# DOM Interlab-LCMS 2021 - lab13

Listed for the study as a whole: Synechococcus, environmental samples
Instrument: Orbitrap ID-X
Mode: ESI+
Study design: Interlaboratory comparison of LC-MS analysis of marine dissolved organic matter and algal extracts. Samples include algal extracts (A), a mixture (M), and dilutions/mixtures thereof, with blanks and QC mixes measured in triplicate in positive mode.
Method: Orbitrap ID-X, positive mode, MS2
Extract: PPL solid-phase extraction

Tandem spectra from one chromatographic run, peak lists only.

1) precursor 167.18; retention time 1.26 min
masses = [57.02, 57.09, 71.12, 75.12, 79.13, 85.04, 93.16, 99.18, 103.07, 107.19, 121.10, 121.22, 125.19, 126.11, 135.19, 149.17, 149.24, 167.24, 167.25, 167.27, 167.28, 167.30];
heights = [7, 7, 6, 4, 7, 100, 7, 6, 26, 11, 9, 6, 5, 4, 11, 7, 6, 5, 19, 11, 18, 5];

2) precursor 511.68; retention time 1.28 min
masses = [81.11, 85.11, 97.12, 131.16, 165.18, 165.25, 173.54, 181.23, 191.22, 195.26, 199.26, 215.28, 217.29, 233.31, 243.33, 261.36, 287.40, 475.63, 493.65, 494.66, 511.68, 511.76];
heights = [8, 7, 9, 9, 8, 10, 9, 9, 6, 6, 16, 16, 11, 12, 9, 13, 27, 8, 46, 15, 100, 6];

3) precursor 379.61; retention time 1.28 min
masses = [71.16, 85.11, 105.14, 106.92, 126.18, 138.19, 141.82, 142.23, 160.26, 173.54, 188.31, 204.28, 217.32, 232.29, 232.31, 233.31, 250.33, 251.34, 347.53, 379.53, 379.56];
heights = [9, 2, 6, 2, 4, 4, 2, 4, 4, 11, 8, 6, 11, 4, 85, 11, 100, 17, 6, 44, 8];

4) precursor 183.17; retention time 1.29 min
masses = [57.00, 73.01, 81.15, 91.04, 95.18, 109.07, 109.17, 114.08, 119.06, 119.09, 123.20, 132.11, 137.09, 142.10, 151.23, 155.14, 160.13, 183.17, 183.28, 183.29, 183.33, 183.34];
heights = [13, 20, 2, 13, 3, 2, 2, 100, 2, 6, 6, 57, 2, 13, 2, 8, 20, 2, 2, 3, 3, 2];

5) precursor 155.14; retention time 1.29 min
masses = [55.11, 67.12, 71.12, 73.01, 73.15, 79.13, 81.15, 91.04, 95.11, 95.14, 95.18, 109.07, 109.17, 109.21, 114.08, 114.20, 127.20, 132.10, 137.24, 155.22, 155.27, 155.31];
heights = [2, 5, 2, 91, 2, 2, 3, 70, 3, 4, 2, 9, 3, 2, 100, 5, 3, 22, 2, 2, 4, 4];

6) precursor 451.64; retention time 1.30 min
masses = [68.91, 84.13, 96.14, 97.12, 98.16, 109.14, 113.93, 126.18, 127.16, 138.19, 139.20, 144.21, 168.23, 173.54, 186.26, 204.29, 230.33, 248.36, 249.36, 290.41, 421.12, 451.64];
heights = [1, 14, 8, 2, 7, 2, 1, 69, 3, 81, 6, 31, 26, 8, 26, 67, 30, 100, 8, 7, 2, 24];

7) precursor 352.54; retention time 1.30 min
masses = [69.10, 74.13, 85.11, 88.16, 98.16, 100.17, 116.19, 118.20, 132.23, 142.23, 160.26, 173.54, 174.28, 193.24, 227.24, 231.93, 320.49, 321.37, 335.46, 352.49, 352.52, 352.54];
heights = [5, 22, 9, 16, 24, 11, 8, 19, 10, 18, 30, 22, 100, 4, 6, 4, 17, 5, 12, 11, 52, 48];

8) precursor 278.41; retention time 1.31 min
masses = [58.12, 72.15, 88.13, 111.15, 149.17, 166.25, 173.12, 180.25, 201.24, 202.32, 214.15, 214.18, 214.19, 219.27, 234.38, 246.36, 246.38, 260.39, 278.38, 278.41, 278.45, 278.49];
heights = [5, 2, 4, 4, 2, 4, 3, 7, 4, 10, 3, 3, 3, 11, 3, 7, 4, 6, 7, 100, 65, 5];

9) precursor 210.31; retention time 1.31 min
masses = [57.10, 100.12, 118.15, 126.19, 128.15, 129.08, 136.21, 146.17, 150.24, 150.28, 154.21, 164.27, 178.23, 192.29, 192.33, 195.27, 210.28, 210.31, 210.32, 210.33, 210.36, 210.39];
heights = [3, 2, 4, 8, 2, 2, 2, 13, 3, 3, 5, 3, 2, 6, 4, 34, 2, 100, 14, 3, 36, 3];

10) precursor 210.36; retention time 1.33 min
masses = [57.10, 115.09, 118.15, 126.19, 129.08, 136.18, 146.17, 150.24, 150.28, 154.21, 164.20, 166.24, 173.54, 178.23, 192.29, 192.33, 195.27, 210.28, 210.31, 210.33, 210.36, 210.39];
heights = [4, 3, 2, 9, 3, 5, 10, 3, 5, 5, 4, 2, 4, 3, 4, 4, 32, 3, 100, 3, 35, 3];

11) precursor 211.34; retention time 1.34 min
masses = [55.11, 81.15, 83.13, 87.13, 95.14, 110.17, 115.09, 126.10, 129.08, 133.23, 143.21, 147.11, 147.18, 151.23, 151.26, 152.22, 194.12, 196.27, 211.31, 211.32, 211.35, 211.36];
heights = [18, 16, 21, 16, 21, 23, 35, 12, 32, 18, 27, 15, 12, 24, 27, 100, 13, 20, 29, 30, 97, 23];

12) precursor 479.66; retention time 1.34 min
masses = [84.13, 96.14, 98.16, 109.14, 126.18, 127.16, 138.19, 139.20, 144.21, 145.21, 146.26, 168.23, 169.24, 186.26, 187.26, 204.29, 205.29, 276.38, 479.70];
heights = [3, 2, 4, 1, 26, 2, 95, 6, 17, 1, 8, 35, 3, 46, 3, 100, 7, 5, 1];

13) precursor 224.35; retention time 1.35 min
masses = [57.00, 58.12, 73.01, 79.13, 91.04, 91.14, 93.16, 98.07, 114.08, 121.18, 132.11, 138.10, 142.10, 156.13, 160.13, 165.22, 178.13, 201.17, 206.32, 224.31, 224.35, 224.39];
heights = [9, 2, 6, 3, 4, 3, 11, 10, 100, 4, 18, 2, 57, 3, 22, 7, 2, 3, 3, 3, 28, 15];

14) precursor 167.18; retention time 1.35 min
masses = [57.02, 57.09, 75.12, 79.13, 85.04, 93.16, 103.07, 107.19, 109.17, 121.10, 121.22, 126.11, 135.19, 139.21, 144.14, 149.17, 149.24, 149.26, 167.24, 167.25, 167.27, 167.28];
heights = [10, 7, 4, 5, 100, 4, 25, 9, 5, 14, 5, 5, 4, 5, 5, 5, 6, 5, 5, 10, 7, 17];

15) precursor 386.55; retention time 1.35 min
masses = [75.12, 83.13, 85.11, 87.13, 97.12, 99.14, 111.15, 113.14, 127.16, 129.18, 131.16, 145.19, 146.26, 155.19, 156.19, 169.22, 173.22, 173.54, 173.55, 187.25, 191.24, 386.54];
heights = [7, 14, 22, 16, 7, 12, 21, 18, 16, 10, 10, 7, 10, 100, 10, 7, 54, 8, 16, 7, 11, 7];

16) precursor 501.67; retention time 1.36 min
masses = [69.14, 114.20, 129.22, 136.59, 146.26, 147.27, 154.21, 166.29, 173.54, 187.00, 226.29, 259.04, 280.60, 298.38, 323.45, 325.48, 338.21, 429.57, 430.58, 501.67, 501.71, 501.75];
heights = [6, 6, 9, 7, 90, 13, 5, 6, 42, 5, 12, 5, 5, 12, 5, 7, 5, 24, 7, 100, 11, 8];

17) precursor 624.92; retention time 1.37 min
masses = [77.24, 114.60, 120.17, 125.15, 126.18, 129.22, 138.19, 143.23, 146.26, 147.27, 167.13, 168.23, 170.25, 173.54, 183.95, 186.26, 202.23, 204.29, 205.29, 305.24, 472.23, 479.66];
heights = [5, 5, 5, 6, 18, 15, 48, 6, 87, 6, 6, 17, 6, 58, 6, 31, 7, 100, 8, 6, 6, 17];

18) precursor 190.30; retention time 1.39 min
masses = [55.07, 55.11, 56.11, 65.10, 70.13, 71.12, 87.13, 98.16, 106.07, 121.15, 130.22, 149.12, 149.17, 158.24, 167.15, 172.27, 173.25, 173.54, 190.19, 190.27, 190.30, 190.31];
heights = [10, 3, 31, 2, 7, 3, 6, 100, 4, 6, 82, 4, 34, 31, 10, 3, 3, 8, 2, 8, 15, 41];

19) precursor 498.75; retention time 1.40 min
masses = [101.19, 114.20, 121.96, 126.18, 146.26, 147.27, 160.26, 161.60, 170.25, 173.54, 173.55, 204.29, 258.44, 291.12, 435.67, 441.88, 463.54, 463.61, 480.19, 498.65, 498.70, 498.75];
heights = [6, 6, 6, 6, 100, 7, 9, 7, 7, 25, 13, 7, 7, 6, 24, 6, 6, 8, 7, 7, 11, 22];

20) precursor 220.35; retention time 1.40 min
masses = [80.11, 83.13, 85.15, 97.06, 111.15, 112.19, 115.09, 120.18, 123.24, 128.20, 138.12, 170.25, 174.30, 202.32, 220.26, 220.31, 220.33, 220.35, 220.36, 220.39, 220.42];
heights = [13, 3, 5, 1, 3, 7, 2, 44, 5, 5, 1, 5, 10, 8, 1, 10, 5, 100, 44, 7, 3];

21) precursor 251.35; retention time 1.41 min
masses = [59.11, 81.15, 95.14, 95.18, 146.24, 146.86, 161.27, 188.10, 189.29, 205.29, 206.13, 207.32, 215.29, 233.29, 233.31, 233.32, 233.36, 251.30, 251.31, 251.35, 251.39, 251.42];
heights = [17, 3, 3, 3, 4, 2, 30, 7, 18, 3, 2, 4, 4, 2, 5, 16, 6, 4, 3, 100, 40, 10];

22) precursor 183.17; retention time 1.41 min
masses = [57.00, 73.01, 81.15, 91.04, 95.18, 109.07, 109.17, 114.08, 119.06, 119.09, 123.20, 132.11, 137.09, 142.10, 142.12, 151.23, 155.14, 160.13, 183.17, 183.28, 183.29, 183.33];
heights = [13, 22, 2, 12, 3, 3, 2, 100, 2, 7, 6, 54, 2, 11, 2, 2, 7, 18, 2, 2, 4, 4];

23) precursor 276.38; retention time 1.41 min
masses = [84.13, 96.14, 97.12, 98.16, 109.14, 114.08, 114.20, 126.18, 138.19, 144.21, 168.23, 171.08, 173.30, 186.26, 192.07, 194.12, 201.32, 212.15, 254.13, 276.38, 276.40, 276.43];
heights = [5, 8, 3, 7, 3, 5, 3, 21, 100, 26, 13, 3, 3, 12, 3, 13, 3, 3, 3, 4, 17, 36];

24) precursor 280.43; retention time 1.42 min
masses = [123.20, 134.23, 150.18, 172.09, 173.54, 182.30, 206.33, 212.15, 219.27, 220.28, 220.35, 234.15, 235.19, 245.37, 262.37, 262.40, 263.36, 263.40, 280.37, 280.39, 280.43, 280.47];
heights = [4, 3, 3, 5, 6, 6, 5, 6, 3, 7, 3, 4, 4, 8, 3, 4, 4, 7, 21, 21, 100, 60];

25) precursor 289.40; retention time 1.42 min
masses = [57.13, 84.13, 84.16, 86.18, 126.18, 138.19, 144.21, 171.31, 173.55, 193.10, 205.08, 225.15, 229.38, 231.12, 238.14, 249.15, 271.38, 289.37, 289.40, 289.44, 289.46, 289.48];
heights = [5, 3, 5, 5, 4, 14, 6, 5, 4, 4, 3, 11, 7, 4, 4, 6, 38, 13, 100, 51, 12, 9];

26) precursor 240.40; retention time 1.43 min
masses = [70.13, 91.14, 94.16, 96.18, 105.17, 114.08, 116.09, 132.11, 133.23, 134.12, 141.21, 150.13, 150.24, 160.13, 178.16, 182.26, 182.30, 183.29, 194.31, 206.32, 224.35, 224.39];
heights = [3, 3, 4, 3, 4, 3, 54, 100, 4, 8, 4, 17, 6, 98, 30, 3, 3, 3, 9, 5, 7, 3];

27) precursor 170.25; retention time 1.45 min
masses = [55.11, 55.99, 56.11, 60.10, 69.10, 82.15, 83.13, 84.13, 86.15, 98.16, 110.17, 111.15, 115.09, 128.20, 129.08, 138.12, 147.11, 152.22, 170.25, 170.27, 170.29, 170.32];
heights = [18, 7, 5, 6, 4, 26, 62, 19, 14, 9, 21, 75, 23, 100, 9, 2, 5, 9, 12, 9, 18, 31];

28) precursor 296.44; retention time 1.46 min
masses = [85.11, 88.13, 97.12, 136.20, 148.19, 173.54, 177.11, 178.26, 194.31, 208.34, 215.13, 233.16, 236.36, 238.34, 254.39, 265.34, 278.45, 279.41, 296.40, 296.44, 296.48, 296.52];
heights = [3, 8, 4, 7, 7, 3, 4, 6, 4, 3, 4, 10, 13, 5, 4, 3, 6, 3, 7, 92, 100, 9];

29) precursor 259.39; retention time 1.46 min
masses = [70.13, 81.15, 84.13, 102.16, 116.19, 130.18, 130.22, 155.10, 162.24, 173.11, 173.12, 185.28, 191.14, 191.15, 196.16, 242.34, 245.42, 259.34, 259.37, 259.39, 259.40, 259.42];
heights = [100, 3, 17, 3, 5, 4, 95, 2, 5, 3, 9, 3, 4, 5, 2, 22, 3, 3, 4, 19, 5, 2];

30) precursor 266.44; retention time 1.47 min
masses = [105.17, 120.20, 127.16, 138.26, 149.15, 173.54, 176.19, 182.30, 199.26, 202.13, 204.30, 206.32, 234.34, 238.25, 248.34, 248.37, 248.41, 249.37, 266.37, 266.40, 266.44, 266.47];
heights = [2, 3, 5, 4, 2, 4, 6, 3, 1, 1, 2, 3, 2, 1, 7, 2, 4, 3, 10, 42, 100, 5];
